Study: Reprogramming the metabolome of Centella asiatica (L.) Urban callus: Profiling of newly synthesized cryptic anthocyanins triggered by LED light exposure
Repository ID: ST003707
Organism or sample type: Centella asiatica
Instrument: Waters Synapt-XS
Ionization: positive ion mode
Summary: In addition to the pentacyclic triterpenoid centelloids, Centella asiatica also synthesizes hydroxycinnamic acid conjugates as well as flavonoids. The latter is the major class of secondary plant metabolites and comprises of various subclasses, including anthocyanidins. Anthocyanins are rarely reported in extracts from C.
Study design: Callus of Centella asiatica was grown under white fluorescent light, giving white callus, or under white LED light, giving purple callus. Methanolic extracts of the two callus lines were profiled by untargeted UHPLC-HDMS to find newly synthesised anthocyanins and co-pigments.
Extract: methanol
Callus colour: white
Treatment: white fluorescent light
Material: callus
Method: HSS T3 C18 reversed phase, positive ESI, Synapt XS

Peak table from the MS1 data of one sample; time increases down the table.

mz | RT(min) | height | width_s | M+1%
704.581 | 14.76 | 2.3e2 | 2 | -
319.251 | 14.77 | 4.7e2 | 3 | -
404.342 | 14.79 | 2.4e2 | 2 | -
470.349 | 14.81 | 3.4e2 | 3 | 34
426.321 | 14.81 | 4.3e2 | 3 | 28
283.287 | 14.81 | 2.5e2 | 3 | -
281.273 | 14.81 | 2.5e2 | 7 | -
330.128 | 14.81 | 2.3e2 | 2 | -
225.156 | 14.81 | 2.5e2 | 2 | -
224.153 | 14.81 | 2.1e2 | 2 | -
687.572 | 14.82 | 2.1e2 | 6 | -
599.560 | 14.82 | 2.7e2 | 4 | -
704.599 | 14.82 | 2.2e2 | 1 | -
207.143 | 14.83 | 2.8e2 | 10 | -
576.555 | 14.84 | 4.5e2 | 2 | 29
225.153 | 14.85 | 2.3e2 | 2 | -
224.147 | 14.85 | 2.4e2 | 6 | -
599.551 | 14.85 | 2.4e2 | 4 | -
710.541 | 14.86 | 2.3e2 | 9 | -
337.263 | 14.86 | 2.1e2 | 3 | -
297.266 | 14.87 | 2.3e2 | 3 | -
235.189 | 14.88 | 7.1e2 | 3 | -
225.158 | 14.89 | 2.4e2 | 3 | -
283.286 | 14.89 | 2.3e2 | 4 | -
577.561 | 14.89 | 2.4e2 | 3 | -
170.112 | 14.89 | 2.2e2 | 7 | -
242.306 | 14.90 | 3.8e2 | 3 | -
576.566 | 14.90 | 3.6e2 | 1 | -
301.096 | 14.90 | 2.2e2 | 5 | -
199.202 | 14.90 | 2.1e2 | 2 | -
280.124 | 14.91 | 3.0e2 | 1 | -
187.142 | 14.91 | 2.7e2 | 1 | -
359.269 | 14.91 | 6.1e2 | 1 | -
540.372 | 14.91 | 3.1e2 | 1 | -
281.272 | 14.91 | 2.8e2 | 9 | -
229.162 | 14.92 | 3.7e2 | 13 | -
230.162 | 14.92 | 3.0e2 | 17 | -
733.549 | 14.92 | 2.8e2 | 5 | 45
217.125 | 14.92 | 2.7e2 | 6 | -
687.553 | 14.92 | 2.4e2 | 11 | -
705.584 | 14.93 | 2.1e2 | 8 | -
354.317 | 14.93 | 6.8e2 | 18 | -
355.319 | 14.93 | 3.1e2 | 5 | -
599.559 | 14.94 | 3.2e2 | 4 | 42
225.158 | 14.95 | 2.3e2 | 3 | -
687.567 | 14.95 | 2.3e2 | 6 | -
733.534 | 14.96 | 2.2e2 | 4 | -
576.572 | 14.97 | 4.0e2 | 2 | -
207.141 | 14.97 | 2.3e2 | 2 | -
731.534 | 14.98 | 2.1e2 | 6 | -
710.558 | 14.98 | 2.6e2 | 2 | -
242.304 | 14.99 | 3.6e2 | 2 | -
599.570 | 14.99 | 2.4e2 | 2 | -
711.557 | 14.99 | 2.6e2 | 3 | -
283.288 | 14.99 | 2.3e2 | 4 | -
710.534 | 15.00 | 2.4e2 | 3 | -
170.114 | 15.00 | 2.6e2 | 7 | -
242.307 | 15.01 | 3.0e2 | 2 | -
687.551 | 15.01 | 2.5e2 | 4 | -
295.251 | 15.01 | 4.0e2 | 2 | -
360.278 | 15.01 | 2.2e2 | 11 | -
733.543 | 15.01 | 2.6e2 | 7 | -
704.595 | 15.01 | 2.6e2 | 7 | -
577.546 | 15.01 | 2.2e2 | 3 | -
170.113 | 15.02 | 2.6e2 | 6 | -
277.205 | 15.02 | 5.1e2 | 2 | -
342.132 | 15.02 | 3.4e2 | 25 | -
301.099 | 15.03 | 2.2e2 | 6 | -
269.232 | 15.03 | 2.7e2 | 3 | -
522.405 | 15.03 | 2.4e2 | 4 | 51
230.161 | 15.03 | 3.5e2 | 1 | -
158.110 | 15.03 | 2.2e2 | 4 | -
297.272 | 15.04 | 2.6e2 | 4 | -
242.304 | 15.04 | 2.5e2 | 1 | -
711.565 | 15.04 | 2.4e2 | 4 | -
709.570 | 15.05 | 3.1e2 | 2 | -
230.164 | 15.05 | 2.8e2 | 2 | -
539.369 | 15.05 | 4.6e2 | 2 | -
166.115 | 15.06 | 4.2e2 | 2 | -
710.548 | 15.06 | 3.0e2 | 10 | -
355.316 | 15.06 | 2.2e2 | 5 | -
313.263 | 15.06 | 5.9e2 | 3 | -
337.269 | 15.06 | 2.5e2 | 4 | -
355.325 | 15.06 | 2.5e2 | 3 | -
207.142 | 15.06 | 2.2e2 | 4 | -
217.125 | 15.07 | 2.3e2 | 15 | -
199.194 | 15.07 | 2.2e2 | 2 | -
342.136 | 15.08 | 4.4e2 | 3 | -
242.305 | 15.08 | 2.7e2 | 4 | -
704.583 | 15.09 | 2.8e2 | 13 | -
170.113 | 15.09 | 2.6e2 | 6 | -
224.145 | 15.09 | 2.1e2 | 2 | -
335.248 | 15.09 | 2.1e2 | 4 | -
207.146 | 15.09 | 2.3e2 | 6 | -
687.559 | 15.09 | 2.6e2 | 4 | -
158.111 | 15.09 | 2.3e2 | 4 | -
319.254 | 15.10 | 2.3e2 | 5 | -
187.144 | 15.11 | 3.6e2 | 35 | -
733.552 | 15.11 | 2.9e2 | 1 | -
577.563 | 15.11 | 2.6e2 | 5 | -
301.100 | 15.11 | 2.5e2 | 9 | -
382.330 | 15.11 | 6.9e2 | 2 | -
733.529 | 15.12 | 2.3e2 | 4 | -
360.338 | 15.12 | 2.1e2 | 2 | -
711.561 | 15.13 | 2.9e2 | 3 | -
354.319 | 15.13 | 6.1e2 | 1 | -
731.527 | 15.13 | 2.1e2 | 12 | -
248.192 | 15.14 | 7.2e2 | 53 | -
733.544 | 15.15 | 3.2e2 | 9 | -
355.248 | 15.15 | 3.2e2 | 3 | -
224.150 | 15.15 | 2.4e2 | 2 | -
404.375 | 15.15 | 5.8e2 | 2 | -
170.112 | 15.15 | 2.6e2 | 10 | -
396.288 | 15.15 | 2.3e2 | 3 | -
448.403 | 15.16 | 3.6e2 | 3 | -
711.572 | 15.16 | 2.2e2 | 1 | 64
470.387 | 15.16 | 7.4e2 | 3 | -
242.309 | 15.16 | 3.0e2 | 4 | -
342.135 | 15.16 | 2.8e2 | 2 | -
283.288 | 15.16 | 2.2e2 | 6 | -
448.410 | 15.16 | 2.9e2 | 2 | 35
170.115 | 15.16 | 2.1e2 | 3 | -
576.551 | 15.17 | 6.3e2 | 3 | 27
492.437 | 15.17 | 2.9e2 | 2 | -
599.544 | 15.17 | 2.5e2 | 3 | -
611.916 | 15.17 | 2.1e2 | 2 | -
514.412 | 15.18 | 2.8e2 | 3 | -
677.957 | 15.18 | 3.1e2 | 2 | -
577.572 | 15.18 | 2.2e2 | 7 | 39
709.544 | 15.18 | 6.8e2 | 17 | -
655.946 | 15.18 | 5.0e2 | 3 | 32
187.144 | 15.18 | 3.8e2 | 5 | -
207.147 | 15.18 | 2.8e2 | 6 | -
731.527 | 15.18 | 2.8e2 | 9 | -
653.466 | 15.19 | 3.3e2 | 3 | 76
631.440 | 15.19 | 2.8e2 | 2 | -
577.564 | 15.19 | 2.3e2 | 2 | -
658.431 | 15.19 | 2.9e2 | 3 | -
733.528 | 15.19 | 2.7e2 | 2 | -
678.467 | 15.19 | 2.7e2 | 2 | -
653.454 | 15.19 | 2.4e2 | 2 | 33
633.921 | 15.19 | 5.5e2 | 2 | -
633.942 | 15.19 | 4.6e2 | 2 | -
656.446 | 15.19 | 4.0e2 | 2 | 40
704.598 | 15.20 | 2.6e2 | 2 | -
319.249 | 15.20 | 2.4e2 | 2 | -
633.929 | 15.20 | 7.4e2 | 1 | 65
631.454 | 15.20 | 4.6e2 | 2 | 60
636.413 | 15.20 | 3.1e2 | 3 | 83
225.154 | 15.20 | 2.5e2 | 2 | -
710.554 | 15.21 | 3.5e2 | 7 | -
636.392 | 15.21 | 3.1e2 | 2 | -
609.442 | 15.21 | 5.2e2 | 2 | 84
592.376 | 15.21 | 5.2e2 | 2 | 93
609.430 | 15.21 | 4.8e2 | 2 | 39
614.404 | 15.21 | 3.4e2 | 1 | 89
587.420 | 15.21 | 6.9e2 | 2 | 58
576.549 | 15.21 | 5.5e2 | 1 | -
614.891 | 15.21 | 3.4e2 | 3 | -
614.378 | 15.21 | 3.3e2 | 2 | -
345.274 | 15.21 | 2.8e2 | 3 | 38
711.543 | 15.21 | 2.2e2 | 2 | -
592.872 | 15.22 | 3.4e2 | 2 | 48
568.379 | 15.22 | 7.2e2 | 1 | 58
568.900 | 15.22 | 2.9e2 | 3 | -
345.280 | 15.22 | 2.8e2 | 3 | 39
565.405 | 15.22 | 7.1e2 | 3 | 73
570.364 | 15.22 | 5.5e2 | 3 | 70
548.369 | 15.22 | 3.8e2 | 2 | -
556.893 | 15.22 | 2.3e2 | 3 | -
297.274 | 15.22 | 2.2e2 | 3 | -
548.347 | 15.23 | 7.6e2 | 2 | 70
570.391 | 15.23 | 3.2e2 | 3 | -
543.391 | 15.23 | 7.5e2 | 3 | 71
526.333 | 15.23 | 6.7e2 | 3 | 62
710.538 | 15.23 | 3.2e2 | 6 | -
367.261 | 15.23 | 3.2e2 | 4 | -
710.564 | 15.23 | 2.8e2 | 4 | -
587.912 | 15.23 | 2.5e2 | 1 | -
534.866 | 15.23 | 2.2e2 | 2 | 43
521.373 | 15.24 | 6.0e2 | 3 | -
687.551 | 15.24 | 3.0e2 | 2 | -
320.285 | 15.24 | 2.5e2 | 2 | -
207.142 | 15.24 | 2.2e2 | 5 | -
521.867 | 15.24 | 3.4e2 | 3 | 50
320.280 | 15.24 | 2.7e2 | 2 | -
512.861 | 15.24 | 2.2e2 | 3 | -
319.253 | 15.24 | 2.2e2 | 4 | -
980.690 | 15.24 | 3.6e2 | 2 | 68
524.849 | 15.24 | 3.2e2 | 3 | -
301.098 | 15.24 | 2.1e2 | 5 | -
521.878 | 15.25 | 4.2e2 | 2 | 54
504.825 | 15.25 | 2.6e2 | 3 | -
985.630 | 15.25 | 2.3e2 | 2 | 42
501.837 | 15.25 | 7.6e2 | 3 | 65
504.317 | 15.25 | 6.0e2 | 2 | -
936.645 | 15.25 | 3.4e2 | 3 | 60
499.355 | 15.25 | 3.2e2 | 3 | 33
941.617 | 15.25 | 3.0e2 | 3 | -
985.650 | 15.25 | 2.2e2 | 3 | -
